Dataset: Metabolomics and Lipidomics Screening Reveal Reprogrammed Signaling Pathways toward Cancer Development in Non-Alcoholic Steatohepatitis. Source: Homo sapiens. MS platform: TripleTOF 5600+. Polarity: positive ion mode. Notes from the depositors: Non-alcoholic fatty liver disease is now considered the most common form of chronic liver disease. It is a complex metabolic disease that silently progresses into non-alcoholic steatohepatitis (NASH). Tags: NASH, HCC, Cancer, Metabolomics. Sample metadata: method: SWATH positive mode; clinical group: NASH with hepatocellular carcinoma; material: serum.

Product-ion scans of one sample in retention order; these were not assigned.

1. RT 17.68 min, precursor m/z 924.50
922.006:7
921.555:7
921.484:4
919.523:4
918.440:5
917.608:4
916.009:8
914.525:3
912.510:5
910.581:8
910.283:5
909.878:6
908.550:6
908.259:3
907.868:4
907.264:4
906.421:3
904.572:3
903.840:4
902.511:5
901.844:6
901.565:4
561.318:8
560.318:20
544.333:6
537.313:3
536.296:17
535.301:32
534.297:100
519.327:5
518.325:26
496.342:11
475.222:9

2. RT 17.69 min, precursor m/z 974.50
972.567:8
972.412:9
972.024:5
970.659:7
969.289:5
968.678:7
968.542:6
967.898:6
966.302:6
965.317:36
964.522:6
964.313:49
963.920:5
963.515:6
963.314:5
962.296:8
962.125:5
958.487:8
957.959:5
957.539:7
902.154:7
618.189:5
617.181:23
616.179:42
614.184:7
561.315:6
560.315:24
544.332:10
536.298:14
535.296:27
534.297:100
519.323:8
518.321:44
497.346:11
496.342:36
475.230:7

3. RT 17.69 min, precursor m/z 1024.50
1020.866:4
1020.677:7
1019.678:13
1018.691:42
1017.697:72
1016.694:6
1016.574:7
1015.673:17
1014.659:50
1014.370:4
1013.664:84
1012.714:15
1009.949:5
1008.571:4
1004.607:4
1003.668:4
1001.562:5
891.998:6
584.310:5
561.307:9
560.309:18
546.353:4
544.341:8
537.303:5
536.297:16
535.301:31
534.297:100
522.355:7
519.319:8
518.320:31
497.340:4
496.337:15
475.229:4

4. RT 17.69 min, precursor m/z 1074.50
1072.577:7
1071.708:5
1068.682:10
1068.521:6
1064.651:13
1063.678:14
1062.647:7
1062.419:5
1061.522:9
1060.708:6
1060.573:7
1060.485:7
1059.698:7
1059.479:15
1058.507:10
1057.634:12
1057.492:25
1056.740:10
1056.652:24
1055.649:47
1055.331:9
1054.589:6
1053.904:5
1052.593:5
1051.811:7
971.592:6
560.309:26
544.330:5
536.301:13
535.295:30
534.292:100
519.330:8
518.318:19
496.337:6

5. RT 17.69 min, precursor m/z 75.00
73.061:5
72.081:4
72.039:2
70.066:3
69.042:31
68.985:7
67.054:2
65.033:3
63.995:3
61.038:2
61.027:6
60.080:2
60.049:11
59.048:100
58.064:5
56.046:3
55.051:5
54.037:2
54.007:1
53.037:7
53.001:20
51.022:2
50.015:1

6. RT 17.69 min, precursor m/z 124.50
122.092:13
121.095:3
121.030:13
120.088:7
119.085:77
119.060:4
118.087:100
117.071:15
115.085:5
115.053:12
114.090:13
109.078:4
108.082:5
104.064:9
103.056:10
97.067:3
95.052:3
93.059:11
93.034:5
92.060:4
91.055:54
80.047:5
79.055:9
78.043:8
77.038:20
74.068:3
73.064:17
72.082:6
70.067:4
66.045:4
65.039:23
59.073:11
59.050:29
58.066:49
55.055:7
51.022:4

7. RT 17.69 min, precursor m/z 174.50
171.149:10
170.097:17
167.092:12
163.109:11
163.040:16
162.108:29
161.092:16
159.157:12
158.154:100
156.086:13
150.031:17
149.024:54
146.107:10
143.080:12
142.988:16
135.104:21
135.045:60
133.066:25
132.079:16
130.067:17
122.068:11
121.030:10
117.060:11
112.893:15
107.084:15
107.052:17
105.070:18
102.091:20
93.064:15
91.055:16
89.064:13
81.071:10
77.039:17
73.064:20
65.039:11
59.049:13

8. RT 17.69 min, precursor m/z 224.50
222.121:29
220.182:27
220.097:12
219.176:24
219.137:13
217.110:15
214.094:16
207.168:19
206.162:16
205.161:87
197.098:13
193.146:13
193.088:13
191.086:14
183.118:12
177.130:14
177.057:24
171.103:15
165.054:19
163.041:14
161.097:21
159.064:26
149.025:100
145.100:22
135.117:27
133.099:16
129.070:16
119.085:13
114.895:13
93.070:26
91.055:26
89.061:17
81.068:12
77.038:25
73.063:18
57.071:15

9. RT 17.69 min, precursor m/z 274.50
272.204:3
270.313:6
270.280:4
263.197:2
257.304:2
256.299:10
254.244:2
253.173:4
249.183:2
247.230:2
241.134:2
235.090:1
221.112:3
205.085:6
201.095:1
201.046:4
161.096:1
151.107:1
151.032:1
150.026:11
149.023:100
147.121:1
145.103:1
135.115:2
133.104:1
131.082:2
123.041:1
121.102:2
121.027:3
119.086:2
109.101:2
95.086:2
91.054:2
81.069:2
67.054:1
57.070:3

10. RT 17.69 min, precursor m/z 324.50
314.339:1
312.328:1
310.232:1
305.306:5
304.302:14
295.230:1
293.225:1
291.256:2
289.216:1
283.176:1
279.233:2
277.217:3
269.141:1
267.230:1
249.222:1
237.115:2
212.239:2
209.120:3
148.085:12
147.081:100
133.096:2
120.087:1
119.086:9
117.071:1
91.054:3

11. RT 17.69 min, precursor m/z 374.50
372.258:11
372.121:5
371.258:40
371.116:29
370.269:6
369.309:6
369.192:7
367.200:12
366.225:5
365.278:12
363.156:7
359.304:8
357.215:6
357.066:6
355.069:18
353.251:9
351.198:10
349.139:14
339.262:6
336.298:5
335.278:12
327.257:7
313.214:5
303.243:6
275.262:9
259.165:9
151.104:6
149.088:7
149.023:26
148.085:35
147.117:5
147.080:100
133.094:5
119.084:7
107.070:8
85.027:6

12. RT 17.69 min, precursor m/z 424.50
421.229:31
420.349:27
420.253:21
419.311:64
417.250:25
415.301:30
414.202:91
413.208:38
412.345:27
411.290:27
409.198:27
408.285:42
407.177:45
406.270:23
403.242:20
403.147:56
402.338:24
401.302:40
391.282:24
389.269:22
383.294:26
377.277:42
371.259:21
369.265:23
367.310:20
343.278:23
295.118:27
283.051:21
251.201:23
185.118:26
173.101:20
149.023:23
148.084:24
147.081:100
133.098:34
59.060:73

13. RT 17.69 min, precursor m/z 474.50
472.343:1
465.337:1
459.345:1
456.339:1
455.337:1
454.301:1
447.129:1
445.124:2
437.329:2
429.091:2
420.262:1
419.255:5
401.306:1
341.022:3
339.289:2
314.280:4
313.275:16
258.110:7
186.077:3
185.076:23
184.073:100
166.062:4
163.017:1
147.069:1
125.000:9
105.110:4
104.107:36
86.097:7
60.081:2

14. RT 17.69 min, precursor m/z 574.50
571.345:3
570.356:4
569.339:6
568.345:9
567.326:3
567.163:3
565.368:3
564.330:3
563.318:6
562.313:20
561.481:3
561.317:40
560.311:100
560.216:3
559.474:3
559.197:6
558.289:2
553.240:2
551.260:3
534.296:4
525.237:10
521.249:3
518.321:7
509.262:3
503.243:4
502.245:10
501.236:30
497.346:4
496.339:11
459.249:2
441.105:5
373.307:6
339.287:3
184.073:4
162.954:8
104.105:3

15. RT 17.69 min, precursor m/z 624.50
619.414:8
618.256:8
618.177:10
617.422:11
617.173:27
616.179:75
615.204:9
614.201:13
613.177:12
612.179:22
611.306:8
611.179:19
610.185:51
608.238:16
607.320:9
605.368:11
602.299:13
598.144:9
575.320:8
561.314:11
560.305:34
546.346:7
536.288:12
535.299:18
534.296:100
518.322:16
476.223:7
475.226:22
371.116:9
357.069:12
356.070:12
355.066:44
281.054:8
267.003:10
221.084:16
104.107:10

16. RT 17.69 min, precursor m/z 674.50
669.345:8
668.358:10
667.401:9
665.394:11
663.403:19
661.479:7
661.295:7
660.415:7
658.234:9
657.395:7
657.330:12
654.127:6
650.422:9
617.181:12
616.175:39
584.311:7
561.318:6
560.309:15
536.305:9
535.303:30
534.293:100
518.313:14
476.236:10
475.225:14
468.569:6
459.253:8
431.093:7
430.090:8
429.086:16
387.087:13
371.123:8
355.070:8
349.133:16
341.018:9
184.073:7
147.080:31

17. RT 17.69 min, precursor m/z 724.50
722.626:9
722.383:9
721.440:11
720.438:9
719.553:8
719.235:10
717.425:9
716.348:8
713.449:8
713.221:10
710.410:14
710.177:10
709.416:17
708.409:10
707.450:13
706.437:12
705.464:13
704.582:32
703.571:67
702.547:10
701.557:18
701.301:17
560.316:17
535.299:27
534.297:100
518.328:10
475.221:13
398.218:10
389.090:12
388.095:16
387.090:75
372.129:11
371.118:23
349.136:20
184.073:56
147.080:15

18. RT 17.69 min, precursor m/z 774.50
772.429:8
769.470:18
768.467:13
767.548:9
767.468:9
765.412:9
762.594:9
762.476:8
762.224:11
761.227:13
760.222:19
759.216:28
758.215:27
758.086:9
757.467:9
757.097:10
756.592:8
754.436:9
753.494:11
753.443:14
753.403:9
751.585:11
750.516:9
611.208:12
608.246:11
560.306:23
544.311:9
536.296:18
535.299:41
534.295:100
518.317:25
493.417:9
475.222:14
414.194:11
387.089:8
184.072:20

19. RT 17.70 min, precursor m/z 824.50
822.507:7
820.537:4
819.526:9
818.640:6
818.518:5
818.344:5
818.029:5
816.075:5
814.490:6
814.291:4
810.132:7
809.394:5
808.585:8
807.619:4
806.577:8
805.552:12
804.568:13
803.540:7
803.274:7
802.584:6
800.601:5
565.515:4
561.304:4
560.311:18
551.499:5
544.334:5
537.291:5
536.295:13
535.300:30
534.295:100
519.324:13
518.321:48
501.227:4
496.327:5
475.215:7
459.248:7

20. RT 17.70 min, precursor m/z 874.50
871.485:9
869.572:5
868.513:5
866.560:7
866.478:8
863.650:5
860.545:5
860.440:5
858.506:5
858.033:7
855.501:7
853.796:6
853.546:5
852.423:6
851.133:6
850.796:6
849.568:5
825.541:5
674.407:7
605.539:4
584.328:5
580.503:5
579.540:7
577.525:6
562.314:8
561.316:16
560.314:33
545.342:10
544.336:32
536.622:4
536.296:16
535.301:22
534.296:100
519.328:9
518.322:23
475.224:11

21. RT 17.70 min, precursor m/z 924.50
922.003:6
921.499:6
920.548:8
920.492:6
919.519:8
918.025:6
915.525:6
914.525:5
914.311:5
912.617:6
911.393:5
910.498:8
910.289:6
909.658:6
908.961:6
908.519:9
908.250:6
907.987:11
907.483:7
906.722:6
906.482:6
905.971:9
903.511:7
901.787:6
816.266:9
766.366:8
706.338:6
561.313:6
560.310:28
544.343:9
537.302:7
536.298:17
535.299:37
534.296:100
519.318:6
518.321:32

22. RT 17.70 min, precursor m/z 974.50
972.630:6
970.673:12
969.632:13
968.661:16
968.564:6
966.313:14
965.308:60
964.484:6
964.307:70
964.129:5
962.583:6
962.311:6
961.922:6
961.603:8
961.085:6
959.447:6
954.569:6
953.530:6
952.530:9
951.539:10
950.602:9
617.182:26
616.174:76
584.313:8
561.315:9
560.315:27
544.337:8
536.294:12
535.298:38
534.301:100
519.327:12
518.322:48
497.340:10
496.337:27
475.221:7

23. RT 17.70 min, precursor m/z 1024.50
1022.628:5
1021.581:4
1019.685:10
1018.679:23
1018.246:4
1017.689:54
1016.709:4
1016.619:10
1015.659:15
1015.381:4
1014.648:29
1013.648:41
1012.687:6
1012.548:4
1009.556:4
1008.592:5
1007.573:4
1005.631:5
1002.253:4
1001.684:6
561.311:7
560.310:22
545.339:7
544.336:9
537.298:3
536.294:12
535.300:37
534.293:100
523.353:4
522.360:6
519.325:10
518.319:30
497.340:5
496.336:9
475.220:14

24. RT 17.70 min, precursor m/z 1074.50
1067.746:7
1067.688:6
1064.386:6
1063.580:7
1063.532:9
1062.366:6
1061.663:10
1060.575:6
1059.474:9
1058.746:6
1058.677:7
1058.519:12
1058.432:7
1057.738:8
1057.651:12
1057.538:15
1056.852:6
1056.714:10
1056.681:14
1056.650:6
1056.562:11
1055.645:44
1054.615:14
1053.649:8
1052.532:13
1051.584:9
584.313:10
561.305:11
560.314:26
544.330:6
536.286:5
535.294:35
534.293:100
518.323:26
496.345:6
475.226:11

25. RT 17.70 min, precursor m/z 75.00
72.083:4
70.064:6
69.046:13
65.038:3
62.962:1
61.031:7
60.211:3
60.081:7
60.047:8
59.050:100
58.030:1
57.034:2
56.048:9
55.054:5
54.007:2
53.039:6
53.003:9
51.024:2

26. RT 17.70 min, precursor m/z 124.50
122.096:12
122.058:4
121.088:16
121.030:7
120.089:8
119.086:62
119.062:7
118.087:100
117.070:23
116.059:5
115.055:17
114.094:13
109.010:9
108.081:8
104.060:9
103.055:15
100.075:5
93.058:7
92.056:6
91.054:52
79.053:7
78.049:11
77.038:18
74.068:5
73.066:28
72.081:15
68.047:7
67.053:8
65.039:22
59.073:12
59.049:37
58.066:69
56.050:5
55.053:5
53.039:5
51.024:5

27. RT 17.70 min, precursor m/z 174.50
171.147:11
171.106:15
170.098:35
163.126:17
163.040:12
162.122:32
161.095:15
159.160:14
158.155:100
156.078:17
151.113:17
150.126:13
149.024:60
141.073:16
135.101:19
135.045:71
133.067:22
121.030:11
120.080:12
119.085:11
117.065:23
116.062:13
115.056:16
112.897:14
107.085:10
107.050:14
105.072:19
102.091:12
95.084:10
93.067:24
91.054:14
79.055:13
77.040:10
73.064:22
58.066:10
57.070:11

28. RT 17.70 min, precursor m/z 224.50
222.110:27
221.172:14
220.183:50
219.171:32
217.104:39
214.089:26
211.202:16
209.177:16
207.167:22
206.161:14
205.158:100
193.160:15
179.140:26
177.127:15
177.054:21
173.080:15
165.054:33
163.069:16
159.065:35
150.025:16
149.022:83
147.080:14
145.101:29
140.999:22
133.096:15
129.067:15
121.063:14
119.085:19
118.055:14
117.065:21
109.100:20
93.068:30
91.053:32
77.037:20
67.053:17
55.053:14

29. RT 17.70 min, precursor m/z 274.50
271.325:2
271.281:1
270.318:6
270.279:2
259.210:1
257.300:2
256.301:10
255.204:2
253.212:3
251.198:3
249.185:2
241.184:1
233.189:2
223.168:2
223.102:2
205.089:5
201.045:3
189.162:2
151.031:2
150.026:12
149.023:100
145.102:2
133.099:3
125.094:1
121.103:2
121.027:5
119.085:1
112.896:2
109.102:1
95.084:2
93.069:2
81.070:2
69.071:1
67.055:2
57.070:4
55.054:1

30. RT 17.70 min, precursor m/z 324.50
317.110:1
311.219:1
305.299:3
304.301:10
295.227:2
291.250:1
282.278:1
279.229:1
277.217:1
237.116:2
212.237:1
209.117:2
148.083:14
147.079:100
120.088:1
119.085:9
117.070:1
91.051:2
